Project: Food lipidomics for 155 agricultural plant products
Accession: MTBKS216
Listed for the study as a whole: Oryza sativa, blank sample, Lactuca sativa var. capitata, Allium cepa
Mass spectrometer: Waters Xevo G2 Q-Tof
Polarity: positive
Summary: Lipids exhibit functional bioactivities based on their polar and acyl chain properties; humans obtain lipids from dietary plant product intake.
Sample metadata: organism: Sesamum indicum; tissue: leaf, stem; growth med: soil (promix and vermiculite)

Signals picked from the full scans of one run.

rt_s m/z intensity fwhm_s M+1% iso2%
548 838.772 4.0e2 1 - -
548 891.823 5.2e2 3 - -
548 183.154 3.2e2 5 - -
548 903.806 1.4e3 1 - -
548 149.933 1.0e3 11 - -
548 944.861 6.7e2 3 48 -
548 971.875 3.7e2 2 94 -
548 167.035 3.1e2 2 - -
549 536.427 6.4e2 1 - -
549 956.834 3.7e2 2 - -
549 738.698 3.5e2 2 - -
549 758.564 3.3e2 3 - -
549 1044.903 3.1e2 2 - -
549 930.861 8.0e2 2 - -
549 1004.849 7.2e2 3 - -
549 1567.393 4.6e2 3 - -
549 998.852 4.5e2 2 - -
549 944.842 4.0e2 2 - -
549 714.502 4.0e2 2 - -
549 916.825 3.8e2 3 - -
549 824.745 4.7e2 2 - -
549 970.836 3.9e2 2 - -
549 970.872 7.5e2 5 - -
549 429.377 6.6e2 2 - -
549 894.548 4.2e2 1 - -
549 878.809 3.5e2 3 - -
550 1173.971 5.7e2 3 - -
550 1172.993 4.6e2 3 - -
550 852.786 4.5e2 3 - -
550 1005.869 3.9e2 1 63 -
550 756.558 3.2e2 7 - -
550 391.287 1.1e3 4 - -
550 536.441 5.2e2 4 - -
550 878.826 5.0e2 3 - -
550 870.792 5.0e2 3 - -
550 188.955 4.3e2 2 - -
550 128.113 4.2e2 2 - -
550 873.578 3.7e2 2 - -
550 943.854 3.3e2 1 - -
550 1020.911 5.7e2 2 - -
550 1021.912 7.2e2 2 - -
550 1172.960 4.8e2 2 - -
550 1568.493 4.0e2 2 - -
550 833.724 3.4e2 2 - -
550 114.096 3.3e2 1 - -
551 1019.882 8.7e2 5 - -
551 191.182 5.6e2 1 - -
551 904.821 4.0e2 3 - -
551 1351.345 3.9e2 2 - -
551 1049.902 3.0e2 2 - -
551 1350.361 2.9e2 3 - -
551 1354.373 2.9e2 3 - -
551 956.852 3.7e2 3 - -
551 1568.462 8.0e2 10 - -
551 869.812 6.8e2 4 - -
551 536.434 4.7e2 3 - -
551 871.805 4.5e2 3 - -
551 740.717 3.5e2 3 - -
551 1024.899 3.5e2 5 - -
551 870.816 6.7e2 2 30 -
551 879.827 6.0e2 1 - -
551 217.198 4.8e2 5 - -
551 1034.915 4.2e2 3 - -
551 111.089 4.2e2 2 - -
551 890.808 3.9e2 3 82 -
551 968.844 3.8e2 2 - -
551 1068.736 3.8e2 2 - -
551 967.867 3.6e2 2 - -
552 1007.877 7.6e2 2 - -
552 784.578 4.7e2 2 - -
552 151.126 3.8e2 2 - -
552 873.595 3.3e2 2 - -
552 1020.888 1.4e3 5 - -
552 706.629 5.8e2 2 - -
552 708.655 4.5e2 2 - -
552 167.038 3.3e2 2 - -
552 830.781 9.1e2 4 - -
552 111.096 5.6e2 2 - -
552 1569.481 5.5e2 3 - -
552 738.718 5.5e2 2 74 -
552 930.843 4.0e2 2 - -
552 1033.873 4.0e2 1 - -
553 188.960 6.9e2 4 - -
553 1567.486 6.0e2 2 - -
553 427.377 5.8e2 6 - -
553 1006.883 5.1e2 2 - -
553 147.931 7.7e2 3 - -
553 1568.424 5.2e2 2 - -
553 873.581 3.8e2 5 - -
553 829.790 1.4e3 1 - -
553 903.813 6.5e2 2 - -
553 1067.733 4.3e2 3 - -
553 713.983 3.5e2 5 - -
554 111.094 1.0e3 3 - -
554 878.812 9.5e2 3 - -
554 149.930 7.0e2 3 - -
554 383.367 1.3e3 5 27 -
554 149.022 5.6e2 4 - -
554 392.285 3.0e2 4 - -
554 170.130 9.6e2 9 - -
